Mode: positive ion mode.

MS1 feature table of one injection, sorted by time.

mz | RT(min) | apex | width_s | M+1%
571.447 | 17.40 | 3.4e1 | 3 | -
498.871 | 17.40 | 2.8e1 | 5 | -
484.453 | 17.40 | 2.1e1 | 6 | -
197.968 | 17.40 | 1.6e1 | 13 | -
680.636 | 17.41 | 5.7e1 | 6 | -
553.499 | 17.41 | 5.6e1 | 7 | -
129.990 | 17.41 | 5.0e1 | 11 | -
469.891 | 17.41 | 4.6e1 | 5 | -
556.437 | 17.41 | 1.9e1 | 8 | -
702.619 | 17.42 | 5.7e1 | 8 | -
614.511 | 17.42 | 5.6e1 | 9 | -
655.536 | 17.42 | 5.0e1 | 5 | -
532.436 | 17.42 | 4.0e1 | 4 | -
512.478 | 17.42 | 3.7e1 | 3 | -
498.468 | 17.42 | 3.4e1 | 8 | -
490.407 | 17.42 | 2.2e1 | 5 | -
593.526 | 17.43 | 7.6e1 | 9 | -
574.483 | 17.43 | 7.4e1 | 16 | -
649.585 | 17.43 | 6.8e1 | 10 | -
430.884 | 17.43 | 5.9e1 | 4 | -
627.508 | 17.43 | 5.0e1 | 7 | -
601.497 | 17.43 | 4.7e1 | 3 | -
570.541 | 17.43 | 3.8e1 | 3 | -
102.094 | 17.43 | 2.3e1 | 5 | -
690.615 | 17.44 | 8.5e1 | 15 | -
692.635 | 17.44 | 7.6e1 | 11 | -
633.541 | 17.44 | 7.2e1 | 6 | -
617.524 | 17.44 | 6.4e1 | 3 | -
623.572 | 17.44 | 6.1e1 | 4 | -
718.641 | 17.44 | 5.4e1 | 4 | -
656.562 | 17.44 | 5.4e1 | 3 | -
561.465 | 17.44 | 5.1e1 | 10 | -
522.462 | 17.44 | 4.9e1 | 5 | -
586.485 | 17.44 | 4.5e1 | 9 | -
719.622 | 17.44 | 2.8e1 | 5 | -
507.424 | 17.44 | 2.1e1 | 3 | -
676.606 | 17.44 | 8.2e1 | 17 | -
579.502 | 17.44 | 7.6e1 | 4 | -
538.490 | 17.44 | 7.2e1 | 6 | -
730.638 | 17.44 | 4.4e1 | 5 | -
508.447 | 17.44 | 4.1e1 | 7 | -
689.625 | 17.44 | 3.6e1 | 6 | -
487.339 | 17.44 | 2.8e1 | 3 | -
530.795 | 17.44 | 2.1e1 | 4 | -
706.624 | 17.45 | 6.3e1 | 3 | -
661.581 | 17.45 | 6.1e1 | 8 | -
596.564 | 17.46 | 8.0e1 | 5 | -
1021.552 | 17.46 | 6.3e1 | 11 | 62
704.625 | 17.46 | 6.1e1 | 7 | -
728.628 | 17.46 | 5.5e1 | 4 | -
563.484 | 17.46 | 4.8e1 | 5 | -
583.551 | 17.46 | 4.5e1 | 6 | -
711.609 | 17.46 | 3.3e1 | 8 | -
469.902 | 17.46 | 3.1e1 | 3 | -
525.473 | 17.46 | 3.1e1 | 7 | -
752.622 | 17.46 | 2.3e1 | 3 | -
768.654 | 17.46 | 2.1e1 | 4 | -
590.512 | 17.47 | 8.6e1 | 9 | -
664.617 | 17.47 | 8.4e1 | 6 | -
607.543 | 17.47 | 7.0e1 | 5 | -
671.563 | 17.47 | 4.7e1 | 4 | -
707.647 | 17.47 | 4.7e1 | 5 | -
668.552 | 17.47 | 4.7e1 | 5 | -
629.521 | 17.47 | 4.6e1 | 3 | -
736.647 | 17.47 | 4.4e1 | 10 | -
587.475 | 17.47 | 3.9e1 | 5 | -
698.604 | 17.47 | 3.8e1 | 7 | -
182.185 | 17.47 | 2.9e1 | 9 | -
102.092 | 17.47 | 2.7e1 | 6 | -
527.499 | 17.47 | 2.2e1 | 6 | -
540.503 | 17.48 | 6.7e1 | 10 | -
645.558 | 17.48 | 6.3e1 | 8 | -
526.488 | 17.48 | 5.1e1 | 12 | -
537.478 | 17.48 | 4.3e1 | 5 | -
587.485 | 17.48 | 4.2e1 | 4 | -
542.514 | 17.48 | 3.8e1 | 9 | -
547.460 | 17.48 | 3.4e1 | 6 | -
102.131 | 17.48 | 3.4e1 | 19 | -
572.467 | 17.48 | 3.4e1 | 3 | -
480.415 | 17.48 | 3.3e1 | 4 | -
559.453 | 17.48 | 3.3e1 | 11 | -
709.673 | 17.48 | 3.3e1 | 4 | -
304.957 | 17.48 | 3.2e1 | 9 | -
585.449 | 17.48 | 2.4e1 | 3 | -
497.441 | 17.48 | 2.2e1 | 4 | -
536.475 | 17.49 | 6.9e1 | 15 | -
534.461 | 17.49 | 5.3e1 | 17 | -
553.505 | 17.49 | 4.7e1 | 13 | -
561.475 | 17.49 | 4.3e1 | 8 | -
539.476 | 17.49 | 4.2e1 | 4 | -
570.549 | 17.49 | 3.5e1 | 6 | -
717.637 | 17.49 | 3.2e1 | 8 | -
509.442 | 17.49 | 2.8e1 | 5 | -
566.844 | 17.49 | 2.7e1 | 7 | -
702.797 | 17.49 | 2.0e1 | 4 | -
484.455 | 17.49 | 2.0e1 | 8 | -
468.413 | 17.49 | 1.7e1 | 3 | -
550.493 | 17.50 | 8.7e1 | 6 | -
609.562 | 17.50 | 7.0e1 | 5 | -
617.515 | 17.50 | 5.7e1 | 2 | -
714.610 | 17.50 | 5.0e1 | 14 | -
491.392 | 17.50 | 1.6e1 | 7 | -
755.633 | 17.50 | 1.6e1 | 5 | -
658.568 | 17.50 | 7.2e1 | 22 | -
593.537 | 17.50 | 6.2e1 | 7 | -
656.552 | 17.50 | 6.0e1 | 4 | -
744.645 | 17.50 | 3.7e1 | 6 | -
498.462 | 17.50 | 2.9e1 | 7 | -
443.295 | 17.50 | 2.4e1 | 6 | -
605.846 | 17.50 | 2.2e1 | 4 | -
749.672 | 17.50 | 1.8e1 | 5 | -
476.383 | 17.50 | 1.6e1 | 6 | -
646.562 | 17.51 | 8.6e1 | 8 | -
576.500 | 17.51 | 8.5e1 | 11 | -
638.595 | 17.51 | 7.3e1 | 4 | -
575.472 | 17.51 | 5.0e1 | 10 | -
615.510 | 17.51 | 4.7e1 | 8 | -
657.533 | 17.51 | 4.5e1 | 5 | -
558.448 | 17.51 | 4.3e1 | 4 | -
724.606 | 17.51 | 4.0e1 | 10 | -
756.638 | 17.51 | 3.5e1 | 5 | -
304.960 | 17.51 | 3.1e1 | 3 | -
625.489 | 17.51 | 2.5e1 | 4 | -
544.440 | 17.51 | 2.5e1 | 7 | -
568.527 | 17.52 | 7.6e1 | 4 | -
619.544 | 17.52 | 7.5e1 | 13 | -
579.511 | 17.52 | 6.7e1 | 8 | -
661.576 | 17.52 | 5.7e1 | 9 | -
600.499 | 17.52 | 5.4e1 | 9 | -
509.453 | 17.52 | 2.2e1 | 4 | -
670.555 | 17.53 | 6.3e1 | 15 | -
700.595 | 17.53 | 5.8e1 | 4 | -
642.547 | 17.53 | 5.4e1 | 10 | -
581.534 | 17.53 | 5.3e1 | 9 | -
510.463 | 17.53 | 5.0e1 | 11 | -
643.529 | 17.53 | 4.9e1 | 7 | -
551.495 | 17.53 | 4.5e1 | 8 | -
823.465 | 17.53 | 2.9e1 | 11 | -
530.434 | 17.53 | 2.7e1 | 5 | -
841.701 | 17.53 | 1.5e1 | 4 | -
630.541 | 17.54 | 8.2e1 | 6 | -
607.537 | 17.54 | 7.6e1 | 11 | -
621.564 | 17.54 | 6.9e1 | 11 | -
591.508 | 17.54 | 6.5e1 | 12 | -
722.624 | 17.54 | 5.3e1 | 7 | -
689.600 | 17.54 | 5.0e1 | 5 | -
673.590 | 17.54 | 4.9e1 | 3 | -
714.631 | 17.54 | 4.5e1 | 4 | -
512.478 | 17.54 | 4.1e1 | 13 | -
748.675 | 17.54 | 3.2e1 | 5 | -
492.413 | 17.54 | 2.2e1 | 4 | -
644.548 | 17.55 | 8.1e1 | 11 | -
638.587 | 17.55 | 7.8e1 | 7 | -
680.617 | 17.55 | 6.9e1 | 4 | -
663.597 | 17.55 | 5.9e1 | 5 | -
603.521 | 17.55 | 5.9e1 | 5 | -
720.626 | 17.55 | 5.0e1 | 4 | -
611.590 | 17.55 | 3.7e1 | 4 | -
496.441 | 17.55 | 3.4e1 | 7 | -
508.437 | 17.55 | 3.4e1 | 5 | -
215.120 | 17.55 | 3.0e1 | 6 | -
609.547 | 17.55 | 6.8e1 | 6 | -
522.456 | 17.55 | 5.9e1 | 10 | -
687.600 | 17.55 | 3.5e1 | 5 | -
625.593 | 17.55 | 3.5e1 | 4 | -
535.455 | 17.55 | 3.1e1 | 11 | -
737.657 | 17.55 | 2.7e1 | 6 | -
677.606 | 17.56 | 5.9e1 | 4 | -
645.545 | 17.56 | 5.7e1 | 3 | -
682.567 | 17.56 | 5.5e1 | 4 | 69
684.575 | 17.56 | 5.5e1 | 3 | -
659.572 | 17.56 | 4.9e1 | 6 | -
655.526 | 17.56 | 3.9e1 | 4 | -
712.589 | 17.56 | 3.4e1 | 10 | -
506.437 | 17.56 | 2.9e1 | 6 | -
564.508 | 17.57 | 8.1e1 | 10 | -
548.476 | 17.57 | 5.2e1 | 11 | -
642.537 | 17.57 | 4.7e1 | 9 | -
622.394 | 17.57 | 4.6e1 | 3 | -
182.187 | 17.57 | 3.9e1 | 6 | -
613.486 | 17.57 | 3.6e1 | 5 | -
229.135 | 17.57 | 3.2e1 | 7 | -
509.443 | 17.57 | 2.2e1 | 11 | -
557.437 | 17.57 | 2.1e1 | 8 | -
517.409 | 17.57 | 1.7e1 | 6 | -
633.557 | 17.58 | 6.1e1 | 5 | -
708.629 | 17.58 | 5.8e1 | 13 | -
661.588 | 17.58 | 5.8e1 | 4 | -
710.600 | 17.58 | 4.6e1 | 5 | -
560.476 | 17.58 | 3.9e1 | 6 | -
669.556 | 17.58 | 3.7e1 | 11 | -
1022.565 | 17.58 | 3.3e1 | 9 | -
760.675 | 17.58 | 3.2e1 | 3 | -
542.517 | 17.58 | 2.9e1 | 10 | -
102.089 | 17.58 | 1.7e1 | 4 | -
595.543 | 17.59 | 6.0e1 | 13 | -
753.651 | 17.59 | 2.7e1 | 7 | -
821.476 | 17.60 | 7.9e1 | 6 | -
643.547 | 17.60 | 4.7e1 | 3 | -
413.244 | 17.60 | 4.2e1 | 7 | -
582.536 | 17.61 | 7.1e1 | 4 | -
102.130 | 17.61 | 4.7e1 | 5 | -
171.184 | 17.61 | 4.4e1 | 2 | -
799.620 | 17.61 | 3.0e1 | 4 | -
523.462 | 17.61 | 2.8e1 | 7 | -
443.301 | 17.61 | 2.2e1 | 5 | -
877.645 | 17.61 | 3.5e1 | 4 | -
685.563 | 17.61 | 3.4e1 | 5 | -
197.972 | 17.61 | 2.7e1 | 3 | -
569.812 | 17.61 | 2.0e1 | 5 | -
507.421 | 17.61 | 2.0e1 | 5 | -
660.588 | 17.62 | 6.4e1 | 4 | -
658.553 | 17.62 | 6.4e1 | 4 | -
690.601 | 17.62 | 6.1e1 | 3 | -
129.989 | 17.62 | 4.6e1 | 17 | -
700.604 | 17.62 | 4.2e1 | 4 | -
600.495 | 17.62 | 4.1e1 | 7 | -
586.481 | 17.62 | 3.5e1 | 3 | -
664.615 | 17.63 | 6.4e1 | 5 | -
704.624 | 17.63 | 6.2e1 | 7 | -
616.530 | 17.63 | 6.0e1 | 7 | -
696.607 | 17.63 | 4.9e1 | 3 | -
671.567 | 17.63 | 4.6e1 | 6 | -
689.601 | 17.63 | 4.5e1 | 6 | -
539.495 | 17.63 | 3.5e1 | 9 | -
1221.631 | 17.63 | 2.8e1 | 11 | -
498.474 | 17.63 | 2.3e1 | 5 | -
1021.533 | 17.64 | 4.3e1 | 6 | -
904.665 | 17.64 | 2.7e1 | 3 | -
903.645 | 17.64 | 2.7e1 | 3 | -
739.635 | 17.64 | 1.8e1 | 6 | -
902.625 | 17.64 | 1.6e1 | 5 | -
718.629 | 17.65 | 6.6e1 | 2 | -
870.697 | 17.65 | 5.1e1 | 3 | -
712.603 | 17.65 | 3.6e1 | 9 | -
841.721 | 17.65 | 3.3e1 | 4 | -
326.859 | 17.65 | 3.1e1 | 6 | -
720.634 | 17.66 | 7.2e1 | 3 | -
644.545 | 17.66 | 6.5e1 | 5 | -
687.596 | 17.66 | 3.8e1 | 9 | -
709.590 | 17.66 | 3.3e1 | 4 | -
903.663 | 17.66 | 2.7e1 | 4 | -
851.650 | 17.66 | 1.9e1 | 4 | -
528.505 | 17.66 | 1.7e1 | 4 | -
738.633 | 17.66 | 4.5e1 | 9 | -
469.896 | 17.67 | 7.5e1 | 13 | -
576.504 | 17.67 | 6.9e1 | 3 | -
706.605 | 17.67 | 5.9e1 | 6 | -
870.692 | 17.67 | 5.8e1 | 7 | -
938.677 | 17.67 | 5.6e1 | 6 | -
1246.648 | 17.67 | 5.4e1 | 5 | -
698.579 | 17.67 | 3.9e1 | 7 | -
534.456 | 17.67 | 3.4e1 | 9 | -
583.547 | 17.67 | 2.9e1 | 3 | -
571.446 | 17.67 | 2.7e1 | 5 | -
803.727 | 17.67 | 2.3e1 | 12 | -
499.869 | 17.67 | 1.9e1 | 3 | -
690.614 | 17.68 | 7.2e1 | 4 | -
945.752 | 17.68 | 5.2e1 | 4 | -
627.511 | 17.68 | 4.5e1 | 5 | -
940.708 | 17.68 | 2.4e1 | 5 | -
939.666 | 17.68 | 2.0e1 | 4 | -
636.832 | 17.68 | 1.8e1 | 5 | -
1042.699 | 17.69 | 8.6e1 | 10 | -
676.600 | 17.69 | 8.4e1 | 5 | -
1110.674 | 17.69 | 6.9e1 | 10 | -
645.553 | 17.69 | 6.2e1 | 5 | -
593.530 | 17.69 | 5.9e1 | 5 | -
710.614 | 17.69 | 5.3e1 | 9 | -
699.566 | 17.69 | 3.5e1 | 4 | -
726.606 | 17.69 | 3.4e1 | 5 | -
521.438 | 17.69 | 2.6e1 | 7 | -
1178.660 | 17.70 | 6.3e1 | 8 | -
649.574 | 17.70 | 6.3e1 | 7 | -
605.851 | 17.70 | 6.2e1 | 9 | -
556.543 | 17.70 | 3.0e1 | 6 | -
1353.619 | 17.70 | 2.8e1 | 6 | -
818.714 | 17.70 | 2.5e1 | 5 | -
1222.626 | 17.70 | 2.2e1 | 4 | -
664.603 | 17.71 | 8.6e1 | 7 | -
1042.713 | 17.71 | 8.1e1 | 7 | -
706.617 | 17.71 | 6.5e1 | 5 | -
802.722 | 17.71 | 6.4e1 | 4 | -
673.829 | 17.71 | 6.3e1 | 11 | -
537.870 | 17.71 | 5.6e1 | 5 | -
600.485 | 17.71 | 4.5e1 | 2 | -
736.658 | 17.71 | 4.3e1 | 6 | -
526.492 | 17.71 | 4.2e1 | 5 | -
622.401 | 17.71 | 3.6e1 | 4 | -
1142.614 | 17.71 | 3.5e1 | 6 | -
1421.679 | 17.71 | 3.1e1 | 3 | -
635.825 | 17.71 | 2.1e1 | 6 | -
977.664 | 17.71 | 2.0e1 | 6 | -
598.779 | 17.71 | 1.8e1 | 5 | -
1249.584 | 17.71 | 1.8e1 | 4 | -
652.590 | 17.72 | 7.0e1 | 4 | -
1074.653 | 17.72 | 5.4e1 | 4 | -
563.489 | 17.72 | 4.0e1 | 5 | -
1149.695 | 17.72 | 2.9e1 | 8 | -
541.502 | 17.72 | 2.8e1 | 4 | -
1414.545 | 17.72 | 2.7e1 | 7 | -
909.705 | 17.72 | 2.6e1 | 8 | -
644.559 | 17.72 | 5.9e1 | 4 | -
1081.700 | 17.72 | 3.8e1 | 9 | -
229.138 | 17.72 | 2.5e1 | 5 | -
1043.703 | 17.72 | 2.4e1 | 7 | -
638.587 | 17.73 | 8.4e1 | 5 | -
688.593 | 17.73 | 6.9e1 | 7 | -
651.572 | 17.73 | 6.5e1 | 4 | -
877.745 | 17.73 | 5.4e1 | 3 | -
1210.599 | 17.73 | 4.5e1 | 8 | -
1013.734 | 17.73 | 4.4e1 | 9 | -
665.624 | 17.73 | 3.8e1 | 4 | -
854.716 | 17.73 | 2.6e1 | 2 | -
786.746 | 17.73 | 2.3e1 | 3 | -
1113.676 | 17.73 | 2.0e1 | 3 | -
431.899 | 17.73 | 1.7e1 | 3 | -
720.631 | 17.74 | 6.9e1 | 6 | -
568.524 | 17.74 | 6.9e1 | 8 | -
631.543 | 17.74 | 6.5e1 | 10 | -
621.383 | 17.74 | 5.6e1 | 8 | -
579.519 | 17.74 | 5.4e1 | 7 | -
537.879 | 17.74 | 4.5e1 | 4 | -
614.518 | 17.74 | 3.6e1 | 2 | -
508.445 | 17.74 | 3.4e1 | 4 | -
714.599 | 17.74 | 3.3e1 | 5 | -
197.973 | 17.74 | 1.8e1 | 3 | -
596.547 | 17.75 | 8.4e1 | 11 | -
576.498 | 17.75 | 7.9e1 | 6 | -
672.572 | 17.75 | 7.1e1 | 9 | -
607.543 | 17.75 | 6.9e1 | 4 | -
582.540 | 17.75 | 6.5e1 | 7 | -
623.565 | 17.75 | 6.4e1 | 4 | -
656.560 | 17.75 | 5.9e1 | 4 | -
591.512 | 17.75 | 5.8e1 | 15 | -
561.464 | 17.75 | 4.4e1 | 7 | -
441.266 | 17.75 | 3.1e1 | 2 | -
766.675 | 17.75 | 2.7e1 | 4 | -
1482.528 | 17.75 | 2.6e1 | 3 | -
497.441 | 17.75 | 1.7e1 | 4 | -
592.536 | 17.76 | 8.4e1 | 12 | -
568.534 | 17.76 | 7.4e1 | 12 | -
602.517 | 17.76 | 6.2e1 | 5 | -
550.487 | 17.76 | 6.1e1 | 5 | -
562.487 | 17.76 | 6.0e1 | 9 | -
617.524 | 17.76 | 5.8e1 | 5 | -
677.594 | 17.76 | 5.3e1 | 7 | -
575.482 | 17.76 | 4.4e1 | 7 | -
587.468 | 17.76 | 4.3e1 | 4 | -
666.756 | 17.76 | 3.9e1 | 6 | -
532.442 | 17.76 | 3.1e1 | 6 | -
530.796 | 17.76 | 3.1e1 | 6 | -
533.449 | 17.76 | 2.2e1 | 4 | -
727.634 | 17.76 | 1.9e1 | 5 | -
646.576 | 17.77 | 8.0e1 | 5 | -
564.508 | 17.77 | 7.1e1 | 5 | -
630.543 | 17.77 | 6.7e1 | 4 | -
619.544 | 17.77 | 6.3e1 | 7 | -
603.507 | 17.77 | 6.0e1 | 6 | -
548.468 | 17.77 | 5.9e1 | 7 | -
643.525 | 17.77 | 5.5e1 | 5 | -
659.564 | 17.77 | 5.5e1 | 5 | -
589.489 | 17.77 | 5.1e1 | 8 | -
575.469 | 17.77 | 4.7e1 | 6 | -
1006.667 | 17.77 | 4.5e1 | 5 | -
537.471 | 17.77 | 4.2e1 | 5 | -
715.607 | 17.77 | 2.9e1 | 3 | -
579.512 | 17.77 | 6.9e1 | 4 | -
633.547 | 17.77 | 6.5e1 | 7 | -
554.517 | 17.77 | 6.3e1 | 7 | -
682.592 | 17.77 | 6.3e1 | 4 | -
631.532 | 17.77 | 5.5e1 | 5 | -
680.644 | 17.77 | 4.7e1 | 5 | -
512.472 | 17.77 | 3.5e1 | 5 | -
494.435 | 17.77 | 3.1e1 | 3 | -
545.451 | 17.77 | 3.0e1 | 3 | -
717.572 | 17.77 | 2.7e1 | 4 | -
215.119 | 17.77 | 2.5e1 | 9 | -
509.431 | 17.77 | 1.8e1 | 4 | -
674.602 | 17.78 | 7.6e1 | 5 | -
538.489 | 17.78 | 6.9e1 | 6 | -
605.520 | 17.78 | 6.3e1 | 3 | -
567.522 | 17.78 | 4.9e1 | 6 | -
756.632 | 17.78 | 3.0e1 | 4 | -
970.626 | 17.78 | 1.6e1 | 4 | -
690.607 | 17.79 | 7.2e1 | 4 | -
642.541 | 17.79 | 5.3e1 | 6 | -
600.500 | 17.79 | 4.5e1 | 3 | -
546.456 | 17.79 | 3.7e1 | 5 | -
571.429 | 17.82 | 3.5e1 | 3 | -
117.963 | 17.83 | 4.7e1 | 4 | -
270.877 | 17.83 | 8.3e1 | 6 | -
158.005 | 17.84 | 7.2e1 | 3 | -
130.010 | 17.84 | 3.4e1 | 12 | -
108.963 | 17.84 | 2.0e1 | 4 | -
487.692 | 17.84 | 1.9e1 | 6 | -
145.929 | 17.86 | 4.2e1 | 6 | -
126.969 | 17.86 | 3.7e1 | 5 | -
354.818 | 17.87 | 5.2e1 | 4 | -
240.883 | 17.87 | 3.3e1 | 3 | -
